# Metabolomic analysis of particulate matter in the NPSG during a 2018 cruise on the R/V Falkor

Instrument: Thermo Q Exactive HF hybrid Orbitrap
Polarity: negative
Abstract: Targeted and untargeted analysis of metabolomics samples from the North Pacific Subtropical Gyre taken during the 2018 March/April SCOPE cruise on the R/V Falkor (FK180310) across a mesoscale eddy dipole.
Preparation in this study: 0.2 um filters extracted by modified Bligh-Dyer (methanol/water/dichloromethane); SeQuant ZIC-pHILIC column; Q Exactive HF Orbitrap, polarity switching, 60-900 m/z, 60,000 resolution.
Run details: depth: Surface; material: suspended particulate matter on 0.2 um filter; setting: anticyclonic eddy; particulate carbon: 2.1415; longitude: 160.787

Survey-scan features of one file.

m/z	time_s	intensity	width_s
61.005	1180	1.3e5	6
399.869	1180	1.2e5	7
287.924	1181	2.5e5	22
259.920	1181	1.9e5	27
203.093	1181	1.2e5	9
118.040	1183	5.4e5	11
130.040	1183	5.1e5	11
90.009	1183	4.1e5	5
161.046	1183	3.2e5	16
146.035	1183	2.9e5	15
116.024	1183	2.4e5	16
101.034	1183	1.8e5	10
96.056	1183	1.8e5	13
179.057	1183	1.5e5	14
98.035	1183	1.2e5	7
61.017	1184	5.6e5	21
353.877	1184	2.0e5	11
133.059	1184	1.8e5	7
248.928	1185	6.2e5	46
60.870	1185	4.9e5	5
325.892	1185	2.1e5	12
345.888	1186	3.0e5	25
230.924	1186	1.6e5	20
247.931	1187	6.2e5	42
333.880	1187	1.9e5	9
183.067	1187	1.3e5	9
313.903	1188	4.0e5	40
84.008	1188	1.8e5	57
65.997	1189	6.4e5	5
82.040	1189	5.5e5	6
108.019	1189	5.4e5	4
107.024	1189	5.2e5	11
150.066	1189	5.1e5	6
124.051	1189	4.2e5	5
125.035	1189	4.0e5	9
137.035	1189	3.6e5	7
75.008	1189	2.9e5	42
398.870	1189	2.4e5	30
173.082	1189	2.3e5	12
198.078	1189	2.2e5	10
208.953	1189	2.1e5	42
120.019	1189	2.0e5	8
204.970	1189	1.8e5	13
101.060	1189	1.8e5	10
191.057	1189	1.7e5	14
110.035	1189	5.5e5	10
99.019	1189	3.5e5	4
111.019	1189	3.3e5	18
187.062	1189	2.8e5	28
164.046	1189	2.4e5	10
216.089	1189	2.2e5	10
220.950	1189	2.2e5	20
166.061	1189	1.8e5	17
178.062	1189	1.5e5	15
151.050	1189	1.4e5	8
228.089	1189	1.1e5	8
458.859	1190	6.7e5	55
394.851	1190	6.4e5	50
380.872	1190	1.6e5	14
451.853	1191	2.3e5	22
590.804	1192	3.8e5	20
500.816	1192	3.3e5	26
227.338	1192	2.5e5	11
406.859	1192	1.7e5	14
60.957	1193	3.0e5	63
431.856	1193	2.6e5	23
288.920	1193	2.5e5	51
545.810	1193	1.2e5	8
239.930	1194	4.1e5	30
284.906	1194	2.3e5	41
270.917	1195	2.4e5	10
537.821	1195	1.6e5	13
315.402	1195	1.3e5	10
182.923	1195	1.2e5	7
504.834	1196	2.2e5	23
251.919	1197	3.6e5	8
114.985	1197	1.9e5	12
739.761	1197	1.5e5	10
238.913	1198	2.0e5	6
711.431	1198	1.5e5	4
60.974	1198	1.7e5	11
94.029	1198	1.4e5	9
186.972	1198	1.3e5	9
434.844	1199	5.0e5	65
61.017	1199	4.2e5	15
180.926	1199	3.7e5	20
227.342	1199	3.2e5	24
352.863	1199	2.6e5	23
168.961	1199	2.2e5	28
610.798	1199	2.2e5	4
288.887	1199	2.1e5	38
380.871	1199	1.8e5	12
337.906	1199	1.8e5	10
463.849	1200	5.0e5	37
286.891	1200	3.8e5	20
258.909	1200	3.1e5	19
82.974	1200	3.0e5	10
205.966	1200	1.5e5	7
379.875	1201	2.3e5	23
173.083	1201	2.1e5	9
